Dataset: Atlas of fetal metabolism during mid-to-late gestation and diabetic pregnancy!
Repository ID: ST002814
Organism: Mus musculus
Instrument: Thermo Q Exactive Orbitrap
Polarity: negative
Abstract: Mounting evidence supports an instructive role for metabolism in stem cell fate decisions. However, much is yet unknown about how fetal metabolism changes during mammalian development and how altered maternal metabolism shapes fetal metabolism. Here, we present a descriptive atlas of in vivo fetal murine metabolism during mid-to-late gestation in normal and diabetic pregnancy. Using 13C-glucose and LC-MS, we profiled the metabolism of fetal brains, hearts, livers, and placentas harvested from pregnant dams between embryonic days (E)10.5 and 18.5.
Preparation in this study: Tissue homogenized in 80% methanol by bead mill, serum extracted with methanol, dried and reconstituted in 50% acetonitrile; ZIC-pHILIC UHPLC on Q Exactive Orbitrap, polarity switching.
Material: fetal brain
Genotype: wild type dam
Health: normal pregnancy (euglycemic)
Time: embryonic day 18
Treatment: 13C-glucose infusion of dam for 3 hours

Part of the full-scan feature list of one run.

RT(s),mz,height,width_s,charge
1101,356.901,4.8e4,31,-
1101,343.894,4.3e4,34,-
1101,590.811,4.2e4,27,-
1101,253.925,3.6e4,31,-
1101,204.969,3.4e4,21,-
1101,143.030,3.3e4,34,-
1101,81.989,3.2e4,41,-
1101,164.976,2.9e4,28,-
1101,440.883,2.9e4,31,-
1101,164.962,2.6e4,14,-
1101,99.004,2.2e4,34,-
1101,88.002,1.9e4,166,-
1105,277.923,1.3e5,34,-
1105,268.923,1.1e5,34,-
1105,182.987,8.8e4,38,-
1105,122.952,8.8e4,17,-
1105,640.775,6.6e4,14,-
1105,746.742,6.1e4,24,-
1105,246.941,5.9e4,24,-
1105,187.953,5.7e4,24,-
1105,124.000,5.6e4,31,-
1105,160.963,5.5e4,37,-
1105,82.973,4.9e4,41,-
1105,100.970,4.7e4,17,-
1105,165.971,4.7e4,24,-
1105,852.707,4.2e4,27,-
1105,832.706,3.5e4,21,-
1105,885.688,3.5e4,17,-
1105,100.990,3.2e4,31,-
1105,166.934,3.1e4,38,-
1105,758.747,3.1e4,27,-
1105,704.760,3.0e4,20,-
1105,905.686,2.9e4,17,-
1105,874.696,2.8e4,20,-
1105,122.947,2.8e4,14,-
1105,359.889,2.7e4,27,-
1105,140.957,2.6e4,14,-
1105,183.023,2.4e4,14,-
1105,821.713,2.3e4,24,-
1105,168.971,2.3e4,21,-
1105,513.818,2.0e4,31,-
1105,270.941,1.6e4,14,-
1108,375.866,1.8e5,17,-
1108,100.995,1.6e5,31,-
1108,840.693,1.5e5,14,-
1108,726.742,1.1e5,10,-
1108,734.729,9.8e4,14,-
1108,673.760,9.6e4,14,-
1108,620.779,9.5e4,14,-
1108,567.797,9.2e4,10,-
1108,587.793,9.0e4,10,-
1108,693.756,7.7e4,21,-
1108,946.657,7.0e4,14,-
1108,779.724,6.6e4,14,-
1108,182.954,6.1e4,113,-
1108,662.768,5.2e4,27,-
1108,100.957,5.0e4,28,-
1108,461.834,4.4e4,14,-
1108,609.785,4.2e4,31,-
1108,114.999,3.4e4,41,-
1108,799.722,2.8e4,24,-
1108,144.992,2.4e4,31,-
1108,190.953,2.3e4,14,-
1108,172.096,1.7e4,61,-
1112,456.831,1.9e5,14,-
1112,628.766,1.7e5,17,-
1112,522.802,1.6e5,14,-
1112,562.795,8.2e4,10,-
1112,500.821,6.7e4,14,-
1112,178.973,4.4e4,82,-
1112,141.090,1.6e4,559,-
1115,288.894,1.5e5,20,-
1115,538.776,1.2e5,14,-
1115,246.902,6.8e4,20,-
1115,246.960,1.6e4,17,-
1119,222.922,8.9e4,35,-
1119,187.932,6.4e4,28,-
1119,182.970,6.0e4,69,-
1119,328.847,4.9e4,17,-
1119,388.849,3.8e4,14,-
1119,266.912,3.2e4,14,-
1122,464.760,2.2e5,13,-
1122,382.815,2.1e5,13,-
1122,262.876,1.1e5,28,-
1122,116.942,1.0e5,13,-
1122,178.932,9.7e4,24,-
1122,564.716,8.1e4,14,-
1122,116.952,7.5e4,38,-
1122,426.805,6.6e4,13,-
1122,466.758,5.7e4,10,-
1122,216.929,5.0e4,34,-
1122,72.973,3.8e4,52,-
1122,384.813,3.8e4,17,-
1122,116.938,2.5e4,38,-
1122,182.945,2.3e4,21,-
1122,138.944,2.2e4,13,-
1125,480.734,1.8e5,31,-
1125,398.789,1.7e5,27,-
1125,404.823,1.2e5,24,-
1125,442.779,1.0e5,27,-
1125,344.821,8.8e4,28,-
1125,244.930,7.1e4,34,-
1125,504.778,4.9e4,21,-
1125,160.939,4.3e4,38,-
1125,400.787,4.2e4,24,-
1125,520.725,3.7e4,21,-
1125,582.687,3.7e4,28,-
1125,138.945,3.5e4,24,-
1125,306.865,3.2e4,28,-
1125,360.834,3.1e4,21,-
1125,138.935,2.1e4,14,-
1125,366.867,1.9e4,14,-
1125,170.100,1.5e4,27,-
1129,161.955,8.7e4,38,-
1129,580.690,7.7e4,21,-
1129,72.961,6.9e4,17,-
1129,160.924,6.7e4,45,-
1129,482.732,6.4e4,24,-
1129,116.948,5.7e4,31,-
1129,158.948,4.8e4,38,-
1129,618.645,4.8e4,31,-
1129,680.645,4.6e4,45,-
1129,542.734,4.5e4,21,-
1129,642.688,3.9e4,28,-
1129,284.884,3.8e4,31,-
1129,72.976,3.7e4,18,-
1129,444.777,3.3e4,24,-
1129,220.874,3.1e4,14,-
1129,269.878,3.0e4,31,-
1129,620.643,2.9e4,31,-
1129,718.600,2.9e4,45,-
1129,780.600,2.5e4,42,-
1129,163.935,2.1e4,28,-
1129,160.933,2.1e4,45,-
1129,500.743,2.0e4,38,-
1129,180.950,1.9e4,24,-
1132,458.753,1.9e5,34,-
1132,116.966,7.1e4,31,-
1132,116.963,6.9e4,38,-
1132,598.662,4.3e4,55,-
1132,522.750,4.0e4,28,-
1132,158.910,3.3e4,28,-
1132,114.978,3.2e4,31,-
1132,296.822,3.0e4,21,-
1132,622.706,2.9e4,31,-
1132,176.937,2.9e4,52,-
1132,138.923,2.8e4,34,-
1132,240.894,2.6e4,21,-
1132,604.734,2.4e4,34,-
1136,177.929,2.3e5,24,-
1136,414.763,2.1e5,31,-
1136,496.708,1.9e5,58,-
1136,141.972,1.8e5,34,-
1136,376.768,1.7e5,28,-
1136,97.982,1.7e5,34,-
1136,240.855,1.4e5,24,-
1136,238.896,1.4e5,31,-
1136,256.868,1.4e5,24,-
1136,430.736,1.1e5,59,-
1136,301.826,1.1e5,24,-
1136,520.752,1.0e5,38,-
1136,382.841,1.0e5,28,-
1136,596.664,9.5e4,52,-
1136,498.706,9.5e4,58,-
1136,558.708,9.3e4,55,1
1136,285.852,9.0e4,24,-
1136,476.724,8.3e4,45,-
1136,416.761,8.2e4,31,-
1136,460.750,7.3e4,34,-
1136,98.947,7.2e4,24,-
1136,658.663,6.6e4,42,-
1136,203.906,6.5e4,24,-
1136,498.770,6.2e4,28,-
1136,100.963,5.9e4,34,-
1136,159.963,5.3e4,31,-
1136,72.970,5.2e4,24,-
1136,392.781,4.9e4,21,-
1136,202.900,4.8e4,24,-
1136,138.957,4.5e4,38,-
1136,130.973,4.2e4,34,-
1136,179.909,4.1e4,28,-
1136,314.849,3.8e4,72,-
1136,220.921,3.7e4,31,-
1136,401.781,3.6e4,28,-
1136,179.927,3.6e4,21,-
1136,734.575,3.5e4,38,-
1136,219.880,3.3e4,21,-
1136,182.908,3.3e4,28,-
1136,742.644,3.0e4,24,-
1136,536.699,2.9e4,41,-
1136,362.857,2.6e4,17,-
1136,280.848,2.6e4,24,-
1136,341.818,2.6e4,24,-
1136,357.792,2.5e4,28,-
1136,396.793,2.3e4,62,-
1136,872.484,2.2e4,48,-
1136,362.793,2.1e4,18,-
1136,72.984,2.1e4,21,-
1136,618.668,1.9e4,28,-
1136,682.643,1.8e4,34,-
